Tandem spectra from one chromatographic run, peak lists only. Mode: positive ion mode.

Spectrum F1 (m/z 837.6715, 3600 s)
183.9738[67]
185.0557[2]
652.5472[8]
654.6348[19]
777.6569[13]
778.5841[100]
779.6871[5]
819.7051[23]

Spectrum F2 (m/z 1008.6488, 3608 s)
277.1871[3]
311.3842[3]
334.1989[3]
354.1300[2]
358.2497[3]
384.4086[3]
402.3069[25]
405.3610[3]
670.5021[3]
672.6699[3]
726.8593[5]
727.4728[100]
728.5447[6]
731.6016[2]
814.6747[23]
825.8126[3]
832.9561[3]
834.2812[3]
839.7153[3]
843.5762[2]
978.9280[3]
990.6670[11]
992.5035[4]

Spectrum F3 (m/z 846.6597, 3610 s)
184.0003[27]
184.9198[3]
659.7733[4]
660.5863[3]
661.6388[100]
662.5779[4]
663.7809[4]
684.6392[15]
705.6616[37]
706.6609[2]
723.6436[3]
786.9529[3]
787.7032[28]
788.6890[33]
803.5591[31]
828.6682[13]
829.7419[2]

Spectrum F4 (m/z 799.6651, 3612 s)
184.0359[100]
657.6193[5]
658.6210[54]
781.7054[17]

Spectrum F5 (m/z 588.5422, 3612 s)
262.2243[84]
263.2731[3]
280.3158[8]
313.2578[8]
314.3322[17]
315.2395[12]
553.4507[26]
558.6007[19]
570.5483[100]
571.5497[16]

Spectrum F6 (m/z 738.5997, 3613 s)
315.2349[2]
365.3034[6]
387.2869[4]
389.3097[12]
391.3254[4]
413.3061[3]
597.5710[16]
703.5867[11]
721.5836[100]
722.4888[3]

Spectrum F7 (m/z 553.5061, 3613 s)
123.0921[13]
124.0842[6]
125.1344[6]
126.0980[2]
137.1058[10]
138.1007[5]
139.0821[4]
151.0910[6]
152.1780[4]
165.1356[5]
166.1223[3]
221.1710[11]
222.2040[8]
239.2276[100]
240.2063[92]
241.1625[13]
296.2663[2]
298.2983[3]

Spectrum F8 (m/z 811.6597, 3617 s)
184.0345[100]
628.5944[3]
670.6542[3]
751.6284[8]
752.6572[12]
793.6530[20]

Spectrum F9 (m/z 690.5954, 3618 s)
91.9167[3]
149.0430[12]
150.0424[7]
151.0401[5]
166.1054[4]
184.0720[100]
191.0604[4]
209.0451[4]
221.0818[4]
222.9858[3]
223.0764[10]
225.0403[9]
227.0360[8]
233.2301[4]
269.0132[4]
287.0058[5]
289.0079[4]
294.2431[4]
301.0525[4]
311.1761[4]
343.0158[4]
344.0172[6]
345.0111[12]
357.0644[9]
358.0686[6]
359.0623[9]
360.0288[7]
361.0247[19]
362.0238[16]
363.0205[24]
365.0157[6]
378.1551[3]
431.0841[5]
433.0826[9]
578.5891[3]

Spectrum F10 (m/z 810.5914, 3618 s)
183.9902[37]
627.5009[16]
669.6046[20]
750.5408[4]
751.5206[100]
752.2051[4]

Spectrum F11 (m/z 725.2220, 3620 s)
184.1019[3]
277.2299[3]
284.2980[2]
336.2595[4]
361.2990[25]
362.3123[31]
364.3291[100]
365.2335[74]
367.1297[4]
440.8123[6]
576.6069[2]
578.6141[3]
579.4927[2]
584.6207[16]
600.7231[3]
601.5522[25]
602.3196[4]
623.3109[3]
626.6395[3]
665.9935[15]
666.6412[22]
679.3740[2]
680.4989[5]
681.7002[8]
682.5353[7]
706.6707[12]
707.5077[44]
708.6873[3]

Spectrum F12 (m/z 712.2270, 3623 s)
100.0731[3]
122.9659[3]
211.9191[3]
266.2821[53]
294.3132[100]
620.1733[3]
654.3776[3]

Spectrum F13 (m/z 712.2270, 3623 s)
184.0370[3]
266.2766[56]
283.3384[2]
294.3040[100]
295.2586[7]
313.3276[3]
365.3560[13]
387.3433[2]
391.3894[2]
427.1141[4]
429.1302[10]
430.4001[4]
439.3553[11]
448.2333[4]
453.4263[2]
503.1711[5]
507.5383[3]
549.0294[2]
558.9437[2]
593.0869[2]
613.6017[3]
624.8530[2]
667.0291[3]
677.6178[5]
695.5222[47]
696.1617[4]
702.6465[2]

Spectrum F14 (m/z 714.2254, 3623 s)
184.1265[4]
191.1917[7]
237.1366[12]
251.1232[6]
266.3075[45]
267.3124[36]
294.3010[92]
295.3635[82]
296.3044[5]
311.2601[14]
312.1970[4]
319.2085[5]
324.9309[6]
355.3547[9]
365.3989[6]
366.3843[23]
367.2797[14]
368.4256[11]
389.2764[13]
394.0291[7]
399.1137[5]
415.2951[7]
416.0514[6]
429.1682[15]
526.5344[9]
539.3651[4]
561.5391[15]
573.6791[52]
575.3457[6]
593.1703[5]
638.4683[7]
655.7609[15]
665.3462[4]
695.5243[5]
696.2509[30]
697.6770[100]

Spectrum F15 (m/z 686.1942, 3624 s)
149.0439[32]
167.0540[10]
221.0829[41]
222.0838[12]
223.0776[13]
225.0411[37]
226.0414[8]
227.0376[11]
239.0932[26]
240.0935[10]
241.0888[11]
281.0506[10]
283.0453[7]
285.0080[16]
287.0045[10]
295.1026[6]
299.0600[16]
300.0583[6]
301.0558[10]
341.0157[34]
342.0168[22]
343.0129[40]
355.0671[62]
356.0680[36]
357.0653[78]
359.0256[88]
360.0262[51]
361.0236[97]
400.9840[6]
402.9811[9]
420.9890[7]
429.0856[48]
430.0868[33]
431.0838[100]
477.0004[10]
491.0484[5]

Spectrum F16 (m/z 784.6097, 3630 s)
184.0231[8]
601.5811[2]
641.6268[7]
642.6530[14]
643.5925[100]
644.3723[4]
725.4281[17]

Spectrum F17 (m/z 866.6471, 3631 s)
184.0222[100]
185.0246[12]
185.9562[4]
262.1077[2]
681.6304[19]

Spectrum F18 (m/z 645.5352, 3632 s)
203.1221[6]
217.1422[8]
231.1574[3]
287.1537[7]
289.2204[3]
297.2079[20]
313.2227[55]
315.2168[50]
333.2974[2]
341.1923[7]
361.3228[3]
371.2448[13]
387.3113[5]
389.2507[35]
390.0551[2]
547.5515[2]
553.4789[6]
561.4363[3]
571.5369[3]
627.5450[100]
628.5164[2]

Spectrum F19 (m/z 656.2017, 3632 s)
95.0848[4]
149.0436[34]
167.0540[14]
207.0307[4]
207.0673[5]
209.0097[9]
209.0458[7]
211.0255[11]
221.0824[43]
223.0618[70]
225.0409[100]
225.0798[4]
227.0204[21]
239.0929[25]
266.9987[3]
267.0333[7]
267.0703[6]
280.2613[4]
281.0490[33]
281.0849[6]
283.0282[42]
285.0077[16]
285.0436[18]
295.1021[3]
299.0592[60]
327.0349[3]
341.0490[12]
342.9951[3]
344.9738[12]
355.0667[16]
359.0257[27]
400.9857[6]
415.0331[15]
418.9935[4]
620.5920[8]
638.6077[3]

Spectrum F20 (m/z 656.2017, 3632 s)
190.9574[2]
192.9908[10]
206.9794[65]
209.0112[4]
221.0321[43]
222.9938[3]
224.9492[5]
253.0591[5]
267.0055[60]
281.0185[100]
281.8478[2]
282.9972[2]
295.0397[19]
297.2907[3]
299.0759[3]
311.2547[2]
316.2717[3]
326.9971[6]
340.9997[63]
341.8493[2]
355.0349[76]
369.1797[12]
401.1245[9]
415.0469[48]
429.0964[40]
429.9782[2]
443.2345[7]
475.1425[6]
489.0733[32]
503.1093[12]
563.1204[14]
577.1753[7]
620.6277[28]
637.6650[8]
638.6216[75]

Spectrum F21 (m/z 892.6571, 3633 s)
184.0251[100]
184.9815[24]
186.0517[5]
288.0527[8]
583.5544[2]
606.5888[2]
707.6733[20]
810.7098[6]
832.6168[2]

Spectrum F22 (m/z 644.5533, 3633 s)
135.1411[3]
175.1183[2]
209.1939[4]
255.3078[2]
264.2218[3]
265.1991[3]
269.2716[4]
287.2450[3]
293.2274[5]
297.2576[9]
313.2903[40]
315.3191[29]
321.3371[2]
329.3688[4]
333.3281[3]
341.2905[6]
389.2990[16]
459.4683[3]
481.4672[2]
553.4599[3]
561.5132[4]
571.6802[3]
578.5463[2]
580.8741[7]
591.5533[2]
609.6383[9]
626.7350[15]
627.6652[100]
628.4169[3]

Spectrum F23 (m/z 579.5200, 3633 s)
123.0477[2]
124.1129[1]
125.1225[1]
135.0179[3]
136.0659[2]
137.0767[2]
138.0939[2]
139.1090[1]
149.0487[2]
151.1756[2]
152.1326[1]
164.1565[1]
165.0994[1]
221.1790[1]
222.2204[1]
239.1715[9]
240.1580[12]
241.1620[5]
247.2717[4]
248.1629[5]
249.2321[2]
265.1967[14]
266.1854[25]
267.1972[12]
295.3412[2]
309.3502[2]
313.2289[4]
314.2097[5]
315.2538[5]
321.2770[3]
322.2207[6]
323.2498[4]
505.5575[3]
523.5201[1]
561.5024[2]
579.5237[100]

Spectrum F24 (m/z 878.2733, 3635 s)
237.0438[20]
311.0812[3]
607.1798[6]
828.6101[13]
829.2472[100]
829.9147[3]

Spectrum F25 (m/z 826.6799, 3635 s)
184.0464[81]
185.0114[13]
186.0965[2]
683.6260[7]
684.6666[12]
685.6664[100]
686.6084[2]
767.4835[9]
808.6967[14]

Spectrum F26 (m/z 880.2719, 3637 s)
163.0590[4]
184.0716[5]
223.0618[3]
237.0774[100]
238.0779[25]
239.0734[20]
311.0951[6]
312.0984[3]
313.0931[3]

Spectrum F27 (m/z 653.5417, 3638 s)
201.1249[5]
213.1118[5]
215.1286[6]
227.1870[8]
263.2814[10]
264.2992[6]
265.1580[10]
269.2305[13]
283.1873[9]
293.1750[32]
297.2291[30]
311.1894[85]
315.3192[21]
329.2457[5]
339.2372[38]
353.2910[9]
355.2616[60]
356.2500[72]
371.2569[41]
379.2383[22]
380.2591[23]
385.2106[35]
387.3146[19]
389.3265[6]
407.2894[38]
408.2931[65]
436.3963[9]
440.4103[7]
547.5137[11]
548.5026[83]
561.5997[23]
576.5276[21]
579.5287[25]
597.5964[19]
635.5147[100]
636.5187[20]

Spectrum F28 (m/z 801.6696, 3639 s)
184.0145[100]
184.9969[18]
185.9974[7]
660.5686[3]
759.5405[5]
783.5593[25]

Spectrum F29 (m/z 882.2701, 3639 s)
163.0589[7]
181.0681[2]
184.0710[10]
194.9039[2]
223.0620[3]
225.0431[2]
227.8964[3]
237.0773[100]
238.0782[40]
239.0736[55]
240.0758[9]
241.0690[4]
282.0358[2]
311.0957[5]
312.0952[3]
313.0930[4]
314.0904[2]
382.2962[2]
452.6733[2]
813.2950[2]
837.5776[2]

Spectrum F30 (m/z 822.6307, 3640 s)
183.9704[100]
480.3568[2]
554.3822[3]
582.3865[8]
638.5728[2]
639.6761[2]
681.5464[34]
762.6008[43]
763.5570[48]

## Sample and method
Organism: Mus musculus
Method: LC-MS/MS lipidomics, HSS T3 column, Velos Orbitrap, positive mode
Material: lung
Strain: C57BL/6J
Title: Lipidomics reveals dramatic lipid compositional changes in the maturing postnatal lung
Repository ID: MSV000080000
